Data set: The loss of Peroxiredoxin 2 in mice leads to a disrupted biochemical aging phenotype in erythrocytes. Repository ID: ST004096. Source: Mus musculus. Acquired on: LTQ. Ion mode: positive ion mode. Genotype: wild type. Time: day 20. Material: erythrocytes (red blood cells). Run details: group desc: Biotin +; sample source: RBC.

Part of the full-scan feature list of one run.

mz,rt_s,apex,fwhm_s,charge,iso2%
156.2,255,1.0e4,10,-,-
317.2,256,1.1e4,3,-,-
666.3,256,9.6e3,2,-,-
836.3,256,6.2e3,4,-,-
175.0,256,4.6e4,88,-,-
174.2,256,3.7e4,85,-,-
264.1,256,1.5e4,6,-,-
306.3,256,1.3e4,2,-,-
345.1,256,6.9e3,9,-,-
522.0,256,6.6e3,2,-,-
157.2,257,4.1e4,34,-,-
390.1,257,3.3e4,3,-,-
389.2,257,1.7e4,3,-,-
408.5,257,1.3e4,7,-,-
377.1,257,7.2e3,3,-,-
946.9,257,6.9e3,4,-,-
809.9,257,6.8e3,2,-,-
355.2,257,1.3e4,3,-,-
946.2,257,1.2e4,3,-,-
372.2,257,9.1e3,3,-,-
340.5,257,8.9e3,3,-,-
371.2,257,7.2e3,2,-,-
664.2,257,6.3e3,3,-,-
315.2,258,1.4e4,4,-,-
294.1,258,1.4e4,6,-,-
373.2,258,8.4e3,4,-,-
498.2,258,7.3e3,2,-,-
351.3,258,6.3e3,6,-,-
336.3,258,1.2e4,8,-,-
376.2,258,1.0e4,3,-,-
375.1,258,9.1e3,4,-,-
678.0,258,6.2e3,4,-,-
435.3,258,6.0e3,3,-,-
114.2,259,4.2e4,98,-,-
422.1,259,8.2e3,2,-,-
449.2,259,7.2e3,4,-,-
400.4,259,6.9e3,3,-,-
329.2,260,2.0e4,12,-,-
393.2,260,1.1e4,2,-,-
523.1,260,1.0e4,3,1,-
439.2,260,1.0e4,8,-,-
511.9,260,6.7e3,2,-,-
358.2,260,6.7e3,4,-,-
117.2,261,1.4e4,13,-,-
295.2,261,1.2e4,34,-,-
428.1,261,1.1e4,3,-,-
528.2,261,8.0e3,4,1,-
368.1,261,1.1e4,4,-,-
537.8,261,1.7e4,2,-,-
362.0,261,1.4e4,2,-,-
412.7,262,1.0e4,3,-,-
128.3,262,9.8e3,24,-,-
343.2,262,8.5e3,9,-,-
448.2,262,2.7e4,3,-,-
470.2,262,6.8e3,3,-,-
836.3,262,6.5e3,2,-,-
552.5,263,1.3e4,2,1,-
557.2,263,6.3e3,4,-,-
509.7,263,6.3e3,2,-,-
549.9,263,6.2e3,2,-,-
434.2,264,7.2e3,4,-,-
567.2,264,1.0e4,2,1,-
562.5,264,6.7e3,3,-,-
583.9,264,6.4e3,4,-,-
413.4,264,1.1e4,10,-,-
373.2,264,7.1e3,5,-,-
353.2,264,7.0e3,16,-,-
618.2,265,1.6e4,2,-,-
346.2,265,1.3e4,9,-,-
581.8,265,1.3e4,3,-,-
382.1,265,3.8e4,3,-,-
387.2,265,2.2e4,3,-,-
388.2,265,1.0e4,8,-,-
338.2,266,3.2e4,2,-,-
281.1,266,2.1e4,2,-,-
104.2,266,1.6e4,46,-,-
404.0,266,8.0e3,2,-,-
348.1,266,6.6e3,7,-,-
329.5,266,2.1e4,4,-,-
596.4,266,1.8e4,2,1,-
601.2,266,1.3e4,2,-,-
483.1,266,7.9e3,2,-,-
591.6,266,7.2e3,3,-,-
425.1,266,6.7e3,7,-,-
231.1,267,3.7e4,2,-,-
813.3,267,8.8e3,8,1,-
611.9,267,8.5e3,2,-,-
611.2,267,1.2e4,2,1,-
465.2,267,1.1e4,2,-,-
466.2,267,8.1e3,2,-,-
599.8,267,7.9e3,2,-,-
332.1,267,7.8e3,17,-,-
606.8,267,6.3e3,3,-,-
605.7,267,6.3e3,3,-,-
431.2,267,2.9e4,2,1,-
100.2,267,2.3e4,36,-,-
154.2,267,8.8e3,18,-,-
415.3,267,8.1e3,3,-,-
608.2,267,6.1e3,6,-,-
504.1,268,1.7e4,3,-,-
412.5,268,1.4e4,4,-,-
416.2,268,1.0e4,15,-,-
442.2,268,6.7e3,2,-,-
625.9,268,1.7e4,1,-,-
340.4,268,1.2e4,2,-,-
142.2,268,8.5e3,5,-,-
625.1,268,6.0e3,4,-,-
456.1,269,1.3e4,6,-,-
428.1,269,7.2e3,6,-,-
534.2,269,7.1e3,6,-,-
832.3,269,6.2e3,2,-,-
538.8,269,6.5e3,1,-,-
634.5,269,6.1e3,3,1,-
220.1,269,3.3e4,3,-,-
225.1,269,2.5e4,5,-,-
192.1,269,2.0e4,10,-,-
523.3,269,1.1e4,4,-,-
276.1,269,1.0e4,2,-,-
518.8,269,7.9e3,3,-,-
805.0,269,7.3e3,2,1,-
370.2,269,7.0e3,5,-,-
405.1,270,1.2e4,3,-,-
403.3,270,1.1e4,3,-,-
655.5,270,1.1e4,2,-,-
376.1,270,6.9e3,7,-,-
364.2,270,6.4e3,10,-,-
425.2,270,2.7e4,2,-,-
409.2,270,2.3e4,10,-,-
404.1,270,2.0e4,2,-,-
655.0,270,8.5e3,2,-,-
400.5,270,7.4e3,6,-,-
520.1,270,6.7e3,2,-,-
507.1,270,6.3e3,5,-,-
420.2,271,4.0e4,2,1,-
410.4,271,2.7e4,6,-,-
505.1,271,9.2e3,3,-,-
669.7,271,7.7e3,3,-,-
451.2,271,6.3e3,5,-,-
411.7,271,5.1e4,9,-,-
498.1,271,9.9e3,2,-,-
352.2,271,8.1e3,2,-,-
537.1,271,6.8e3,3,-,-
512.0,272,2.5e4,2,-,-
455.1,272,1.4e4,5,-,-
484.1,272,1.1e4,2,-,-
519.3,272,7.9e3,5,-,-
868.1,272,6.5e3,2,-,-
444.0,272,6.1e3,4,-,-
296.1,272,1.1e4,18,-,-
377.2,272,7.0e3,6,-,-
678.5,272,6.8e3,2,-,-
686.1,272,6.6e3,2,-,-
511.3,272,6.2e3,5,-,-
518.1,272,6.1e3,4,-,-
214.2,272,3.2e4,3,-,-
236.0,272,2.9e4,3,-,-
318.1,272,1.2e4,6,-,-
520.5,272,6.3e3,2,-,-
406.3,272,6.1e3,3,-,-
411.2,273,5.1e4,2,-,-
699.5,273,9.5e3,3,-,-
504.4,273,7.9e3,2,-,-
424.4,273,6.7e3,4,-,-
384.3,273,1.8e4,4,-,-
708.0,273,8.5e3,3,1,-
540.2,273,8.3e3,2,-,-
365.1,273,6.9e3,14,-,-
833.3,273,6.7e3,5,-,-
713.9,274,8.3e3,3,-,-
550.9,274,8.2e3,3,-,-
558.4,274,7.2e3,4,-,-
210.1,274,5.0e4,3,-,-
208.2,274,4.4e4,5,-,-
232.1,274,4.1e4,3,-,-
267.3,274,2.8e4,3,-,-
434.2,274,1.1e4,3,-,-
319.2,274,9.8e3,7,-,-
111.2,274,7.2e3,3,-,-
320.1,274,7.1e3,5,-,-
233.2,275,4.0e4,3,-,-
561.8,275,1.6e4,3,-,-
311.1,275,1.4e4,6,-,-
408.5,275,1.3e4,3,-,-
553.2,275,1.0e4,5,-,-
122.3,275,8.9e3,4,-,-
473.1,275,4.9e4,2,1,-
386.2,275,1.7e4,3,-,-
115.2,275,1.6e4,22,-,-
466.9,275,1.3e4,2,-,-
457.1,275,8.9e3,2,-,-
564.2,275,8.7e3,6,-,-
531.9,275,8.6e3,2,-,-
669.1,275,8.2e3,1,-,-
524.2,275,6.8e3,4,-,-
569.5,275,6.1e3,3,1,-
373.2,276,4.5e4,2,-,-
372.2,276,3.0e4,2,-,-
374.2,276,2.4e4,3,1,-
371.3,276,2.2e4,2,-,-
387.3,276,2.1e4,3,-,-
